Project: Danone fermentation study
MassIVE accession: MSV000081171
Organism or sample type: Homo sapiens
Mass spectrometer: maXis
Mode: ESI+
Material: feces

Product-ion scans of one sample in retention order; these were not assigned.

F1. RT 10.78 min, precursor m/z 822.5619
#Peak m/z;INTENSITY
822.565;100
820.567;31
820.906;28
802.878;21
820.233;17
803.568;13
467.311;13
803.218;12
117.093;12
819.903;11
803.887;9
706.154;8
818.577;8
726.157;7
583.389;6
727.988;6
124.087;5
203.130;5

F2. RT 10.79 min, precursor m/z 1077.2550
#Peak m/z;INTENSITY
1077.256;100
1075.736;77
1074.263;24
1073.750;21
1075.269;15
1074.770;11
1073.254;8
1047.741;7
117.092;6
737.506;5
911.632;5
505.333;5
1053.669;5
1053.216;4
1074.030;4
980.865;4
1052.729;4
563.379;4

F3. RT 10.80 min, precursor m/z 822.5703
#Peak m/z;INTENSITY
822.567;100
803.219;29
819.908;26
820.576;22
803.562;19
820.911;17
117.089;17
820.230;16
802.886;15
803.890;10
821.053;10
175.133;9
818.564;7
819.587;7
81.030;7
87.045;7
563.377;6
719.497;5

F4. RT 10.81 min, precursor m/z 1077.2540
#Peak m/z;INTENSITY
1077.249;100
1075.725;34
1075.269;13
1074.259;11
1074.785;10
87.044;8
1073.740;5
1052.722;3
203.131;3
1053.228;3
1075.210;3
371.241;3
1073.260;3
679.462;3
1073.191;2
81.035;2
796.555;2
738.510;2

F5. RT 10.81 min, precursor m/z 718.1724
#Peak m/z;INTENSITY
715.485;100
715.813;81
267.177;54
716.168;47
81.030;46
438.284;40
554.395;39
389.247;36
117.091;35
247.830;34
380.245;30
467.312;30
496.829;28
233.180;27
679.453;27
337.103;26
195.150;24
331.209;23

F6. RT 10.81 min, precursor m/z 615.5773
#Peak m/z;INTENSITY
615.582;100
612.398;14
611.899;9
573.352;5
337.110;3
613.077;3
177.112;3
377.237;3
611.433;3
311.299;3
344.234;3
612.889;3
613.499;3
285.261;3
384.017;3
331.205;3
515.308;3
101.062;3

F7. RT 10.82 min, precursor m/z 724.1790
#Peak m/z;INTENSITY
685.431;100
724.185;96
87.044;49
563.379;46
467.309;45
686.430;41
117.089;37
175.130;35
447.294;35
679.459;35
722.531;33
621.423;33
305.866;32
99.078;31
186.125;29
325.219;28
244.174;27
380.245;26

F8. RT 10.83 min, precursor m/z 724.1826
#Peak m/z;INTENSITY
724.180;100
685.438;54
305.871;30
87.043;29
679.458;29
117.092;27
99.082;24
325.218;24
101.096;23
447.295;22
505.338;22
389.259;21
383.261;19
563.382;19
467.315;18
331.227;17
267.178;16
409.273;16

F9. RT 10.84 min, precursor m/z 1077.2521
#Peak m/z;INTENSITY
1077.252;100
1075.733;27
1074.774;14
1074.267;11
1075.273;8
1073.251;5
1073.756;4
737.511;3
621.419;3
854.591;3
1048.236;3
117.091;3
115.077;3
803.223;2
679.464;2
795.548;2
175.135;2
331.206;2

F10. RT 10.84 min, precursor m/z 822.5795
#Peak m/z;INTENSITY
820.235;100
819.893;64
820.559;64
803.223;48
820.913;40
803.561;39
467.814;28
409.268;27
821.063;27
641.933;24
525.345;21
641.447;21
371.252;21
725.858;21
175.134;18
819.233;18
802.842;17
819.566;17

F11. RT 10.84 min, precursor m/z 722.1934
#Peak m/z;INTENSITY
685.432;100
679.463;99
467.306;83
117.091;82
101.096;78
305.872;78
247.829;72
525.355;71
467.814;67
87.045;64
621.417;62
438.288;61
380.246;60
99.079;60
505.327;58
267.180;56
81.031;51
447.294;51

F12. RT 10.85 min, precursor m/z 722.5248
#Peak m/z;INTENSITY
117.090;100
679.464;87
505.334;80
389.253;77
380.245;69
438.286;68
267.176;65
305.870;65
467.309;61
175.133;61
583.396;60
447.292;58
409.275;55
87.042;53
621.421;53
525.355;53
685.434;53
273.187;45

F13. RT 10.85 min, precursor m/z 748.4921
#Peak m/z;INTENSITY
725.831;100
725.494;73
726.496;51
726.170;43
744.499;23
745.179;22
594.716;19
726.836;15
744.833;15
725.146;14
745.508;10
746.859;8
701.476;7
746.616;7
351.207;7
353.234;7
724.786;7
745.864;7

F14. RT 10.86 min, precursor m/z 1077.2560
#Peak m/z;INTENSITY
1077.252;100
1075.724;11
1074.782;11
1074.273;9
1075.282;7
679.454;3
853.572;3
796.557;3
505.330;2
738.498;2
737.498;2
854.583;2
1075.489;2
1073.237;2
1073.754;2
621.404;2
795.553;2
157.121;2

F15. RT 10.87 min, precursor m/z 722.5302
#Peak m/z;INTENSITY
525.349;100
117.091;100
505.335;81
438.287;78
679.462;77
389.249;75
99.081;67
87.044;59
467.310;58
685.431;58
233.174;56
621.415;56
563.381;56
267.177;47
447.295;45
380.244;45
496.339;44
525.857;42

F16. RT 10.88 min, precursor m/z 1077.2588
#Peak m/z;INTENSITY
1077.253;100
1074.776;17
1074.269;10
1075.288;10
1075.737;10
679.470;5
99.080;2
1073.752;2
737.493;2
563.371;2
1073.259;2
1075.423;2
175.136;2
853.582;2
329.202;2
447.291;2
87.041;2
911.625;1

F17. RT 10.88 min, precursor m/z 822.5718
#Peak m/z;INTENSITY
822.568;100
820.579;32
820.924;30
820.237;12
803.229;10
802.883;10
87.045;9
819.904;7
525.851;5
803.562;5
615.587;5
795.552;5
157.126;4
554.364;4
725.519;4
525.355;4
737.490;4
820.732;4

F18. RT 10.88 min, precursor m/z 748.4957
#Peak m/z;INTENSITY
725.833;100
725.498;90
726.169;48
745.176;30
744.831;21
745.504;14
615.584;11
726.484;11
744.503;10
745.403;8
726.848;8
724.818;7
748.495;7
745.602;6
746.451;6
365.139;6
746.634;5
744.447;5

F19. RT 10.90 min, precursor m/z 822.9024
#Peak m/z;INTENSITY
822.906;100
821.249;28
820.910;25
820.558;18
820.240;16
803.548;14
215.143;9
821.055;9
679.462;8
409.261;8
737.503;8
87.045;7
802.890;6
525.362;6
803.220;6
819.600;5
438.292;5
621.435;5

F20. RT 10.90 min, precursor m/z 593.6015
#Peak m/z;INTENSITY
310.312;100
593.594;56
309.327;23
311.314;18
327.335;17
328.346;7
312.319;6
590.392;6
158.967;5
590.995;5
329.237;5
338.340;4
590.262;4
338.104;4
525.946;4
590.754;4
426.994;4
310.253;3

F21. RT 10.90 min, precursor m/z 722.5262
#Peak m/z;INTENSITY
117.090;100
447.293;86
621.422;79
496.328;71
505.333;68
438.287;64
99.081;60
679.463;59
389.252;54
267.179;53
247.829;51
305.874;49
525.358;47
467.308;46
380.246;45
233.175;42
496.832;41
563.376;40

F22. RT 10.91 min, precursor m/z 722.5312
#Peak m/z;INTENSITY
117.090;100
447.294;89
679.459;88
438.287;86
467.307;81
215.142;80
621.416;78
389.249;76
496.330;72
99.080;71
305.873;71
685.439;69
244.167;62
267.177;61
157.122;60
525.349;59
554.375;59
175.133;59

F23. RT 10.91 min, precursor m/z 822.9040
#Peak m/z;INTENSITY
822.906;100
820.918;26
821.246;25
820.568;22
820.237;15
819.918;14
389.248;11
496.329;10
815.585;8
802.896;7
803.558;7
447.294;6
554.367;6
583.898;6
679.456;5
247.837;5
438.297;5
583.394;5

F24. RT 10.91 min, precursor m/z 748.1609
#Peak m/z;INTENSITY
725.833;100
725.496;93
726.165;81
744.840;52
726.504;41
745.170;38
744.500;36
726.830;23
745.511;22
744.163;20
745.853;16
615.576;15
745.564;9
727.158;8
745.066;7
735.485;7
337.103;6
745.672;6

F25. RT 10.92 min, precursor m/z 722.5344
#Peak m/z;INTENSITY
467.308;100
496.331;93
447.294;82
117.092;81
438.293;81
679.463;75
563.379;74
505.337;73
621.415;67
175.132;61
305.874;58
409.269;57
409.767;56
186.126;56
685.435;55
525.354;55
325.219;51
467.807;48

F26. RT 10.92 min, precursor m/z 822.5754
#Peak m/z;INTENSITY
822.571;100
820.581;14
820.913;14
819.908;8
820.240;7
803.561;6
467.305;6
818.730;5
496.830;5
409.265;5
738.512;5
389.251;4
821.062;4
87.043;4
99.081;4
563.371;4
447.309;4
115.074;4

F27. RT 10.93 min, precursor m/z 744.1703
#Peak m/z;INTENSITY
725.834;100
744.166;85
725.501;70
87.042;27
726.176;27
742.514;26
726.505;17
200.122;13
742.569;10
676.615;7
737.505;7
741.589;7
724.811;6
725.431;6
139.074;6
99.080;5
726.658;5
726.107;5

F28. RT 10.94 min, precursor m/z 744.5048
#Peak m/z;INTENSITY
725.501;100
744.503;84
725.838;75
726.171;52
742.853;33
742.508;26
726.496;22
741.490;11
87.045;11
337.108;9
215.146;7
676.611;6
365.142;6
267.176;6
615.598;6
81.028;5
90.982;5
525.358;5

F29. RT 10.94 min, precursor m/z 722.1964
#Peak m/z;INTENSITY
496.331;100
117.091;87
447.296;87
175.135;86
505.339;85
621.419;83
467.311;80
679.462;76
305.875;75
438.793;67
496.832;63
563.378;63
306.208;61
81.031;59
389.253;58
525.354;56
438.288;55
267.179;55

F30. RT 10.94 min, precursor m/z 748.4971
#Peak m/z;INTENSITY
725.836;100
725.500;82
726.172;53
744.840;41
745.174;40
726.509;25
744.502;25
745.500;11
746.182;9
726.840;9
748.501;8
729.175;5
744.167;5
745.850;5
745.604;5
745.387;5
725.145;4
745.041;4
